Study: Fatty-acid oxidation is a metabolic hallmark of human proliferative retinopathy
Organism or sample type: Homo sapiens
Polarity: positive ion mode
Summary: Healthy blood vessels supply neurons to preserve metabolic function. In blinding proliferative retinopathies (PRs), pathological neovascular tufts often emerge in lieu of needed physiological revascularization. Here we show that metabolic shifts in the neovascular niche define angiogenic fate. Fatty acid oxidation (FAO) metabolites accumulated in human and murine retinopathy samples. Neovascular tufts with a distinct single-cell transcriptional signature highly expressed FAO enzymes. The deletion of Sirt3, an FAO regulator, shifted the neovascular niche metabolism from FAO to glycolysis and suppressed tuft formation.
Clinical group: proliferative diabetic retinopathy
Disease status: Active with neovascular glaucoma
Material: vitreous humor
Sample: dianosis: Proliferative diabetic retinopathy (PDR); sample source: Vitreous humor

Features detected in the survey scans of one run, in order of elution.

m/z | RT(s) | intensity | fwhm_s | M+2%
81.070 | 20 | 1.0e6 | 2 | -
116.107 | 22 | 5.6e5 | 2 | -
462.146 | 22 | 1.3e5 | 5 | -
273.254 | 22 | 1.2e5 | 9 | -
118.065 | 23 | 9.5e5 | 13 | -
146.980 | 23 | 1.4e5 | 6 | -
184.985 | 23 | 1.1e5 | 12 | -
163.133 | 23 | 1.0e6 | 59 | -
144.982 | 23 | 3.1e5 | 38 | -
88.112 | 23 | 1.2e5 | 35 | -
120.056 | 23 | 9.4e4 | 21 | -
142.123 | 24 | 1.2e5 | 66 | -
89.071 | 25 | 1.7e5 | 65 | -
135.101 | 25 | 1.3e6 | 21 | -
100.076 | 25 | 1.0e6 | 13 | -
141.959 | 26 | 1.0e5 | 8 | -
304.175 | 26 | 8.9e4 | 52 | -
125.986 | 27 | 2.0e5 | 9 | -
130.086 | 27 | 1.8e5 | 36 | -
182.985 | 28 | 2.3e5 | 8 | -
167.013 | 28 | 1.7e5 | 9 | -
114.091 | 30 | 1.7e6 | 13 | -
85.076 | 32 | 2.1e5 | 3 | -
234.134 | 33 | 1.1e5 | 59 | -
83.060 | 34 | 1.1e6 | 13 | -
118.065 | 36 | 7.1e5 | 10 | -
140.107 | 38 | 1.2e6 | 17 | -
123.092 | 40 | 7.3e5 | 26 | -
123.079 | 41 | 4.5e5 | 7 | -
85.076 | 42 | 3.7e5 | 4 | -
82.053 | 43 | 4.0e5 | 7 | -
74.096 | 44 | 1.3e6 | 4 | -
140.107 | 45 | 1.3e6 | 5 | -
114.091 | 48 | 1.4e6 | 5 | -
149.023 | 48 | 6.2e5 | 38 | -
182.962 | 48 | 2.0e5 | 64 | -
124.087 | 49 | 1.7e6 | 4 | -
85.076 | 49 | 3.9e5 | 4 | -
250.178 | 49 | 1.5e5 | 40 | -
110.071 | 49 | 1.4e5 | 3 | -
214.084 | 50 | 1.0e5 | 11 | -
140.107 | 50 | 1.3e6 | 3 | -
82.053 | 52 | 2.9e5 | 4 | -
123.079 | 52 | 2.7e5 | 5 | -
124.087 | 52 | 1.7e6 | 9 | -
224.988 | 52 | 1.0e5 | 63 | -
140.107 | 53 | 1.3e6 | 4 | -
173.081 | 54 | 1.7e5 | 55 | -
83.060 | 55 | 1.5e6 | 24 | -
123.079 | 55 | 3.4e5 | 7 | -
223.988 | 58 | 1.0e6 | 60 | -
200.972 | 58 | 1.5e5 | 64 | -
141.110 | 58 | 1.2e5 | 76 | -
83.060 | 59 | 1.5e6 | 6 | -
85.076 | 59 | 3.2e5 | 3 | -
110.071 | 59 | 1.0e5 | 3 | -
140.107 | 60 | 1.3e6 | 8 | -
114.091 | 61 | 1.2e6 | 4 | -
283.175 | 61 | 1.4e5 | 86 | -
85.076 | 62 | 3.1e5 | 2 | -
81.045 | 62 | 2.1e5 | 2 | -
110.071 | 62 | 1.1e5 | 2 | -
85.076 | 65 | 6.3e5 | 2 | -
110.071 | 65 | 1.8e5 | 6 | -
101.071 | 65 | 9.0e4 | 5 | -
215.978 | 67 | 2.7e5 | 6 | 8
265.003 | 67 | 1.2e5 | 11 | -
355.152 | 67 | 1.2e5 | 5 | -
250.988 | 67 | 1.8e5 | 11 | -
85.076 | 68 | 4.1e5 | 2 | -
123.079 | 68 | 3.1e5 | 5 | -
369.351 | 68 | 1.7e5 | 5 | -
303.289 | 68 | 2.1e5 | 5 | -
124.087 | 69 | 1.8e6 | 5 | -
275.258 | 69 | 4.8e5 | 4 | -
297.240 | 69 | 2.7e5 | 5 | -
377.197 | 69 | 2.2e5 | 5 | -
399.179 | 69 | 1.5e5 | 6 | -
292.284 | 69 | 1.2e5 | 5 | -
355.215 | 69 | 1.1e5 | 4 | -
320.316 | 69 | 1.1e5 | 5 | -
405.228 | 69 | 9.5e4 | 4 | -
325.271 | 69 | 9.3e4 | 5 | -
114.091 | 69 | 1.2e6 | 208 | -
491.292 | 69 | 1.1e5 | 9 | -
421.081 | 70 | 4.0e5 | 5 | -
214.084 | 70 | 9.0e4 | 6 | -
82.052 | 71 | 4.7e5 | 3 | -
123.079 | 71 | 4.5e5 | 2 | 6
85.076 | 71 | 4.2e5 | 2 | -
140.107 | 72 | 1.2e6 | 3 | -
347.315 | 72 | 3.1e5 | 5 | -
449.254 | 72 | 2.3e5 | 6 | -
151.096 | 72 | 2.0e5 | 72 | -
392.373 | 72 | 2.0e5 | 4 | -
444.299 | 72 | 1.4e5 | 5 | -
110.071 | 72 | 1.3e5 | 2 | -
311.126 | 72 | 1.1e5 | 10 | -
228.196 | 73 | 1.1e6 | 64 | -
319.284 | 73 | 8.9e5 | 5 | -
